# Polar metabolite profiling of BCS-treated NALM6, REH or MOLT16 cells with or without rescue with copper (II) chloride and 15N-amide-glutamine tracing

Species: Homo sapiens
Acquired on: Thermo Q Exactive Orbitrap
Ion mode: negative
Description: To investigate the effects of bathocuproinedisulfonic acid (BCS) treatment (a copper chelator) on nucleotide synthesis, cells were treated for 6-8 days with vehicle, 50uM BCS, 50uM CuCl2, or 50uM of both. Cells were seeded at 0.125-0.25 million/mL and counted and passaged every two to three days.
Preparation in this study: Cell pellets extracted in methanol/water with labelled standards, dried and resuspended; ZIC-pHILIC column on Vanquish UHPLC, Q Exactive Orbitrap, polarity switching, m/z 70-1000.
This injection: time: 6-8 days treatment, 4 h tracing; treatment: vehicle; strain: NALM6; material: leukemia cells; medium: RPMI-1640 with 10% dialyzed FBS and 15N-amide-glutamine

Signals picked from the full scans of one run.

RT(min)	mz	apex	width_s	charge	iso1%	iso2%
3.24	121.001	5.1e6	73	-	-	-
3.33	458.910	1.7e7	36	-	-	-
3.33	410.961	1.1e7	21	1	16	-
3.33	110.993	5.2e6	7	-	-	-
3.33	381.971	3.9e6	28	1	15	2
3.33	319.970	3.1e6	24	1	15	2
3.36	170.011	2.9e6	23	1	7	-
3.36	124.993	2.8e6	15	1	4	-
3.41	94.981	4.9e6	99	-	-	-
3.43	460.905	3.2e6	36	-	-	-
3.43	459.913	3.3e6	38	-	-	-
3.46	365.975	1.0e7	35	-	-	-
3.46	124.995	3.3e6	10	-	-	-
3.48	122.993	9.5e6	9	-	-	-
3.50	138.987	3.4e6	6	-	-	-
3.55	126.970	1.4e7	13	-	-	-
3.55	110.993	1.3e7	13	-	-	-
3.55	111.010	3.1e6	17	-	-	-
3.58	129.021	2.8e7	15	1	6	1
3.58	101.025	3.2e6	15	-	-	-
3.63	124.996	5.0e6	10	-	-	-
3.65	122.993	1.6e7	10	-	-	-
3.75	126.970	1.5e7	46	-	-	-
3.75	124.996	6.6e6	7	-	-	-
3.77	426.938	2.1e8	27	1	16	11
3.77	382.948	3.6e6	48	-	-	-
3.77	184.962	7.6e7	64	-	-	-
3.77	228.952	1.6e7	7	-	-	-
3.77	292.965	1.1e7	39	-	-	-
3.77	338.958	1.0e7	27	1	12	-
3.77	822.911	8.5e6	7	1	44	-
3.77	142.965	4.9e6	57	-	-	-
3.80	154.965	4.1e7	65	1	6	9
3.80	122.993	2.8e7	9	-	-	-
3.82	186.958	7.3e6	61	-	-	-
3.82	185.966	4.9e6	64	-	-	-
3.89	395.175	3.3e6	4	-	-	-
3.92	257.874	3.9e6	10	-	-	-
3.92	106.997	2.8e6	15	-	-	-
3.94	87.885	6.4e6	6	-	-	-
3.94	289.954	3.5e6	52	-	-	-
3.94	394.751	2.8e6	6	-	-	-
3.94	824.908	2.7e6	9	-	-	-
3.96	122.993	4.0e7	10	-	-	-
3.96	395.007	2.7e6	8	-	-	-
3.99	135.988	6.0e6	25	-	-	-
4.04	153.994	9.8e6	23	-	-	-
4.06	106.997	2.7e6	9	-	-	-
4.09	122.993	4.5e7	7	-	-	-
4.11	107.993	7.0e6	29	-	-	-
4.13	395.179	3.0e6	6	-	-	-
4.18	122.993	6.0e7	12	-	-	-
4.18	87.885	1.1e7	10	-	-	-
4.18	87.884	3.5e6	7	-	-	-
4.18	87.997	3.0e6	7	-	-	-
4.18	94.996	2.8e6	12	-	-	-
4.23	106.997	4.6e6	4	-	-	-
4.25	82.996	2.9e6	65	-	-	-
4.28	258.092	8.2e6	6	-	-	-
4.28	124.000	7.1e6	20	-	-	-
4.28	395.173	3.8e6	9	-	-	-
4.28	261.975	3.4e6	13	-	-	-
4.28	257.877	3.3e6	7	-	-	-
4.30	394.758	4.8e6	19	-	-	-
4.30	229.960	9.0e6	49	-	-	-
4.30	257.873	9.0e6	29	1	12	-
4.33	307.004	3.2e6	26	-	-	-
4.33	395.007	2.9e6	6	-	-	-
4.35	153.994	1.1e7	13	-	-	-
4.38	110.993	5.9e7	32	-	-	-
4.38	258.094	9.0e6	8	-	-	-
4.38	212.019	2.9e6	30	-	-	-
4.42	122.993	6.4e7	12	-	-	-
4.42	153.994	1.4e7	19	-	-	-
4.42	395.178	3.7e6	11	-	-	-
4.42	138.982	2.9e6	15	-	-	-
4.45	258.089	8.9e6	15	-	-	-
4.45	106.997	4.6e6	13	-	-	-
4.45	306.967	3.9e6	11	-	-	-
4.45	87.997	2.8e6	7	-	-	-
4.47	394.931	4.4e6	17	-	-	-
4.47	257.874	1.1e7	3	-	-	-
4.47	153.990	3.0e6	9	-	-	-
4.52	232.987	5.0e6	3	-	-	-
4.54	422.998	3.6e6	3	-	-	-
4.54	379.007	3.2e6	4	-	-	-
4.54	364.992	2.9e6	8	-	-	-
4.55	151.982	8.3e6	39	-	-	-
4.55	395.175	4.9e6	10	-	-	-
4.55	307.004	3.4e6	6	-	-	-
4.57	259.970	3.4e6	10	-	-	-
4.59	197.482	6.9e6	26	-	-	-
4.62	122.993	6.3e7	9	-	-	-
4.62	258.979	1.3e7	44	-	-	-
4.62	822.911	5.4e6	7	-	-	-
4.62	394.757	5.0e6	20	-	-	-
4.62	87.997	4.7e6	7	-	-	-
4.62	123.988	4.2e6	74	-	-	-
4.67	183.001	6.1e6	30	-	-	-
4.67	106.997	5.7e6	13	-	-	-
4.67	261.996	5.2e6	15	-	-	-
4.67	175.487	5.0e6	30	-	-	-
4.67	277.996	4.9e6	12	-	-	-
4.67	138.993	3.6e6	10	-	-	-
4.67	140.992	3.2e6	41	-	-	-
4.67	155.978	2.7e6	19	-	-	-
4.69	107.993	9.0e6	74	-	-	-
4.69	173.008	3.5e6	16	-	-	-
4.69	138.982	3.3e6	10	-	-	-
4.69	182.996	3.1e6	19	-	-	-
4.69	129.021	3.0e6	25	-	-	-
4.69	176.985	2.7e6	30	-	-	-
4.71	257.956	3.2e6	10	-	-	-
4.74	138.991	6.5e6	10	-	-	-
4.74	106.997	5.9e6	7	-	-	-
4.74	87.997	4.9e6	6	-	-	-
4.74	206.991	3.9e6	28	-	-	-
4.79	138.021	3.1e7	62	-	-	-
4.79	258.095	7.6e6	10	-	-	-
4.79	112.989	3.7e6	52	-	-	-
4.79	138.993	3.6e6	12	-	-	-
4.81	257.872	1.1e7	21	-	-	-
4.81	94.996	6.4e6	51	-	-	-
4.81	259.970	3.7e6	5	-	-	-
4.83	258.092	1.2e7	13	1	15	-
4.83	258.008	4.1e6	20	-	-	-
4.83	202.988	3.7e6	28	-	-	-
4.86	139.987	5.0e6	87	-	-	-
4.86	307.004	3.5e6	19	-	-	-
4.86	198.987	3.3e6	7	-	-	-
4.88	122.993	6.7e7	12	-	-	-
4.88	174.985	2.6e7	93	-	-	-
4.88	87.885	2.2e7	14	-	-	-
4.88	257.870	9.2e6	14	1	14	17
4.88	394.752	5.5e6	5	-	-	-
4.88	395.167	5.5e6	10	-	-	-
4.88	106.997	5.3e6	6	-	-	-
4.88	138.993	3.8e6	7	-	-	-
4.88	395.008	3.1e6	22	-	-	-
4.88	175.983	2.8e6	22	-	-	-
4.91	790.939	4.7e8	19	1	37	24
4.91	196.980	5.2e7	96	-	-	-
4.91	258.999	3.2e6	4	-	-	-
4.93	153.994	1.4e7	6	1	20	-
4.93	364.992	4.8e6	4	-	-	-
4.93	395.180	4.6e6	21	-	-	-
4.93	124.988	4.1e6	109	-	-	-
4.93	335.017	3.5e6	5	-	-	-
4.95	257.876	7.5e6	10	-	-	-
4.96	395.174	5.9e6	13	-	-	-
4.96	197.978	5.5e6	52	-	-	-
4.96	394.763	4.3e6	13	-	-	-
4.96	257.940	4.2e6	3	-	-	-
4.96	205.975	3.8e6	51	-	-	-
4.96	260.969	3.4e6	9	-	-	-
4.96	212.019	3.3e6	28	-	-	-
4.98	172.024	1.4e7	100	-	-	-
4.98	214.996	3.7e6	59	-	-	-
5.00	189.980	3.1e6	25	-	-	-
5.00	155.978	2.8e6	7	-	-	-
5.03	277.990	2.8e6	9	-	-	-
5.05	153.994	1.3e7	7	-	-	-
5.05	394.987	1.1e7	28	-	-	-
5.05	307.004	4.0e6	28	-	-	-
5.07	395.168	4.6e6	17	-	-	-
5.08	87.997	5.4e6	7	-	-	-
5.10	395.174	6.0e6	5	1	16	-
5.10	394.923	2.9e6	6	-	-	-
5.12	122.993	7.2e7	7	-	-	-
5.12	394.757	7.3e6	20	-	-	-
5.12	398.956	5.3e6	10	-	-	-
5.12	278.984	4.3e6	8	-	-	-
5.12	258.025	3.2e6	17	-	-	-
5.15	351.979	3.1e7	97	-	-	-
5.15	193.009	1.5e7	125	-	-	-
5.15	258.092	1.2e7	12	-	-	-
5.15	204.980	1.0e7	96	-	-	-
5.15	214.988	6.4e6	84	-	-	-
5.15	201.022	5.0e6	80	-	-	-
5.15	164.019	4.1e6	104	-	-	-
5.15	154.998	3.7e6	9	-	-	-
5.15	258.999	3.6e6	7	-	-	-
5.15	261.991	3.0e6	10	-	-	-
5.15	82.996	2.9e6	23	-	-	-
5.15	108.005	2.8e6	25	-	-	-
5.17	242.983	2.6e7	100	1	13	-
5.17	257.971	2.1e7	47	-	-	-
5.17	306.967	4.3e6	35	-	-	-
5.17	257.939	2.8e6	6	-	-	-
5.20	138.021	3.7e7	22	-	-	-
5.20	199.984	1.2e7	99	-	-	-
5.20	151.982	8.8e6	41	-	-	-
5.20	87.997	4.8e6	7	-	-	-
5.20	353.975	3.6e6	3	-	-	-
5.20	176.985	2.9e6	9	-	-	-
5.22	256.974	8.2e6	7	-	-	-
5.22	106.997	5.8e6	14	-	-	-
5.22	234.986	4.3e6	9	-	-	-
5.25	110.993	7.0e7	29	-	-	-
5.25	216.980	1.3e7	106	1	15	-
5.25	259.970	4.7e6	10	-	-	-
5.25	257.877	2.7e6	5	-	-	-
5.27	257.993	2.1e7	49	-	-	-
5.27	201.993	9.1e6	109	-	-	-
5.27	123.996	6.1e6	109	-	-	-
5.27	134.009	4.8e6	91	-	-	-
5.27	394.924	3.0e6	7	-	-	-
5.27	88.107	2.7e6	6	-	-	-
5.29	230.991	4.4e7	90	-	-	-
5.29	260.988	4.0e7	100	-	-	-
5.29	226.009	8.6e6	36	1	17	-
5.29	215.995	8.4e6	102	-	-	-
5.29	138.982	4.2e6	6	-	-	-
5.29	257.956	3.6e6	13	-	-	-
5.29	229.975	2.7e6	4	-	-	-
5.32	122.993	7.3e7	10	-	-	-
5.32	352.971	1.9e7	94	-	-	-
5.32	258.095	8.9e6	10	-	-	-
5.32	162.003	8.0e6	91	-	-	-
5.32	395.180	4.4e6	14	-	-	-
5.32	168.047	3.0e6	81	-	-	-
5.32	189.980	2.7e6	15	-	-	-
5.34	152.990	2.3e8	117	1	6	-
5.34	198.991	2.0e7	103	-	-	-
5.34	258.091	1.3e7	25	-	-	-
5.34	304.978	9.9e6	88	-	-	-
5.34	171.016	7.8e6	87	-	-	-
5.34	258.004	7.3e6	6	-	-	-
5.34	352.981	4.7e6	9	-	-	-
5.34	139.025	3.3e6	19	-	-	-
5.34	395.008	3.3e6	28	-	-	-
5.37	258.978	1.2e7	45	-	-	-
5.37	87.997	6.1e6	6	-	-	-
5.37	112.989	5.1e6	35	-	-	-
5.37	277.990	3.2e6	4	-	-	-
5.39	244.974	1.1e7	89	-	-	-
5.39	232.974	3.6e7	102	-	-	-
5.39	111.996	5.5e6	93	-	-	-
5.41	153.998	3.1e8	107	-	-	-
5.41	276.988	3.7e7	75	-	-	-
5.41	154.986	1.2e7	116	-	-	-
5.41	124.000	1.1e7	73	-	-	-
5.41	309.985	8.7e6	78	-	-	-
5.41	151.982	8.6e6	6	-	-	-
5.41	106.997	5.8e6	10	-	-	-
5.41	154.997	2.8e6	7	-	-	-
5.44	231.990	3.8e7	102	-	-	-
5.44	364.992	5.5e6	3	-	-	-
5.44	257.960	5.2e6	35	-	-	-
5.44	394.763	4.1e6	10	-	-	-
5.44	258.008	3.8e6	16	-	-	-
5.44	235.978	3.6e6	21	-	-	-
5.44	274.001	3.5e6	6	-	-	-
5.46	199.011	2.6e7	104	1	12	-
5.46	138.993	4.2e6	7	-	-	-
5.48	260.981	4.6e7	99	-	-	-
5.49	257.982	3.9e9	103	1	14	11
5.49	233.982	3.0e7	90	-	-	-
5.49	227.006	2.4e7	99	-	-	-
5.49	153.994	1.6e7	6	1	18	-
5.49	135.988	1.0e7	103	-	-	-
5.49	305.971	7.6e6	60	-	-	-
5.49	232.994	5.5e6	19	-	-	-
5.49	188.985	3.9e6	9	-	-	-
5.49	184.024	3.5e6	26	-	-	-
5.51	274.980	1.2e7	99	-	-	-
5.51	225.998	4.6e6	26	-	-	-
5.51	138.987	5.6e8	104	-	-	-
5.51	169.993	2.1e8	102	1	7	-
5.51	308.982	5.7e7	97	-	-	-
5.51	138.021	3.9e7	25	-	-	-
5.51	140.983	2.8e7	86	-	-	-
5.51	245.982	1.7e7	97	-	-	-
5.51	217.987	1.5e7	97	-	-	-
5.51	151.982	9.5e6	20	-	-	-
5.51	277.976	8.2e6	62	-	-	-
5.51	185.970	6.4e6	62	-	-	-
5.51	94.996	5.3e6	25	-	-	-
5.51	234.970	4.0e6	27	-	-	-
5.51	310.978	3.2e6	3	-	-	-
5.51	229.017	3.1e6	6	-	-	-
5.54	275.980	7.8e7	100	-	-	-
5.54	273.977	7.7e7	103	-	-	-
5.54	303.975	6.9e7	102	-	-	-
5.54	228.979	1.0e7	44	-	-	-
5.54	175.011	9.5e6	94	-	-	-
5.54	364.992	5.4e6	3	-	-	-
5.54	198.003	4.3e6	102	-	-	-
5.54	228.997	3.8e6	8	-	-	-
5.54	259.970	3.6e6	4	-	-	-
5.54	395.995	2.8e6	12	-	-	-
5.55	261.215	4.0e6	104	-	-	-
5.58	394.965	2.9e9	75	1	17	8
5.58	306.986	6.2e8	107	1	13	-
5.58	260.993	3.3e7	75	-	-	-
5.58	87.884	8.1e6	59	-	-	-
5.58	258.095	8.0e6	7	-	-	-
5.58	98.743	5.9e6	75	-	-	-
5.58	395.180	5.7e6	7	1	26	-
5.58	321.985	4.3e6	6	-	-	-
5.60	395.167	3.8e6	7	-	-	-
5.61	350.976	2.1e8	108	-	-	-
5.61	155.002	2.1e7	106	-	-	-
5.61	155.994	1.7e7	87	-	-	-
5.61	230.982	1.2e7	92	-	-	-
5.61	301.012	6.7e6	94	-	-	-
5.61	257.956	5.1e6	6	-	-	-
5.61	174.003	5.0e6	90	-	-	-
5.61	214.996	3.7e6	13	-	-	-
5.63	258.000	1.1e7	77	-	-	-
5.63	257.875	9.0e6	10	-	-	-
5.63	197.988	2.4e8	118	-	-	-
5.63	139.991	3.6e7	102	-	-	-
5.63	124.996	1.5e7	122	-	-	-
5.63	203.996	1.1e7	97	-	-	-
5.63	275.973	8.0e6	52	-	-	-
5.63	189.993	6.0e6	77	-	-	-
5.63	258.999	3.8e6	6	-	-	-
5.66	229.987	3.4e8	103	-	-	-
5.66	259.978	3.3e8	107	-	-	-
5.66	231.983	3.3e7	94	-	-	-
5.66	200.019	3.3e7	100	-	-	-
5.66	205.988	2.9e7	102	1	14	9
5.66	257.968	2.8e7	90	-	-	-
5.66	213.993	2.7e7	102	-	-	-
5.66	140.983	2.4e7	16	-	-	-
5.66	153.994	1.4e7	9	-	-	-
5.66	107.993	9.6e6	25	-	-	-
5.66	261.974	5.0e6	7	-	-	-
5.66	177.980	5.0e6	88	-	-	-
5.66	262.983	4.6e6	12	-	-	-
5.66	175.487	3.8e6	22	-	-	-
5.66	173.008	2.9e6	12	-	-	-
5.68	110.993	7.7e7	10	-	-	-
5.68	168.985	1.3e7	109	-	-	-
5.68	171.989	1.2e7	78	-	-	-
5.68	212.985	8.6e6	88	-	-	-
5.68	201.003	6.2e6	77	-	-	-
5.68	257.868	5.2e6	7	1	25	29
5.68	139.025	3.4e6	15	-	-	-
5.68	212.019	3.3e6	25	-	-	-
5.68	394.749	3.0e6	6	-	-	-
5.68	138.970	2.9e6	10	-	-	-
5.70	257.872	1.3e7	21	-	-	-
5.70	197.482	6.9e6	7	-	-	-
5.70	394.756	6.7e6	4	-	-	-
5.70	176.985	3.4e6	6	-	-	-
5.73	261.981	3.1e7	93	-	-	-
5.73	306.967	4.3e6	13	-	-	-
5.73	307.004	2.9e6	9	-	-	-
5.73	306.971	2.8e6	7	-	-	-
5.75	138.003	3.5e7	13	-	-	-
5.77	269.040	2.9e6	66	-	-	-
5.78	228.014	2.1e7	100	-	-	-
5.78	272.003	4.2e6	48	-	-	-
5.80	246.006	2.9e6	20	-	-	-
5.82	364.992	7.9e6	4	-	-	-
5.82	274.001	4.2e6	4	-	-	-
5.83	380.986	1.2e7	28	1	24	13
5.83	758.966	3.7e6	10	-	-	-
5.85	181.993	7.3e7	28	-	-	-
5.85	138.004	5.1e7	23	-	-	-
5.85	167.006	9.3e6	32	-	-	-
5.85	89.025	5.9e6	60	-	-	-
5.85	776.960	4.8e6	7	-	-	-
5.87	164.990	2.0e7	29	1	10	-
5.87	138.021	1.8e7	28	-	-	-
5.87	121.001	1.1e7	28	-	-	-
5.87	165.998	5.6e6	28	-	-	-
5.87	123.017	3.4e6	31	-	-	-
5.87	183.989	3.4e6	28	-	-	-
5.87	178.993	3.3e6	19	-	-	-
5.90	130.089	5.6e6	17	-	-	-
5.92	351.012	4.7e6	48	-	-	-
5.92	257.869	2.7e6	13	-	-	-
5.95	182.996	5.9e6	23	-	-	-
5.95	139.007	3.4e6	26	-	-	-
5.97	367.007	1.7e7	41	-	-	-
5.97	87.885	5.0e6	7	-	-	-
5.97	94.981	3.4e6	35	-	-	-
6.00	183.001	1.2e7	31	-	-	-
6.00	153.994	4.0e6	7	-	-	-
6.02	258.095	2.7e6	7	-	-	-
6.04	790.939	2.4e8	9	1	35	23
6.04	394.757	3.3e6	11	1	22	-
6.04	257.872	2.9e6	11	1	17	-
6.06	364.991	4.4e6	4	-	-	-
6.06	368.010	3.4e6	27	-	-	-
6.12	122.993	2.0e7	22	-	-	-
6.12	153.994	3.8e6	6	-	-	-
6.14	426.938	1.1e7	7	1	16	-
6.14	391.034	5.9e6	4	1	8	-
6.14	586.993	3.8e6	5	1	30	-
6.16	394.987	3.6e6	25	-	-	-
6.24	129.021	1.6e7	12	1	7	-
6.24	111.010	4.6e6	25	-	-	-
6.24	190.037	3.9e6	22	-	-	-
6.24	153.994	2.8e6	6	1	20	-
6.26	233.031	4.4e6	26	-	-	-
6.26	112.990	3.2e6	12	-	-	-
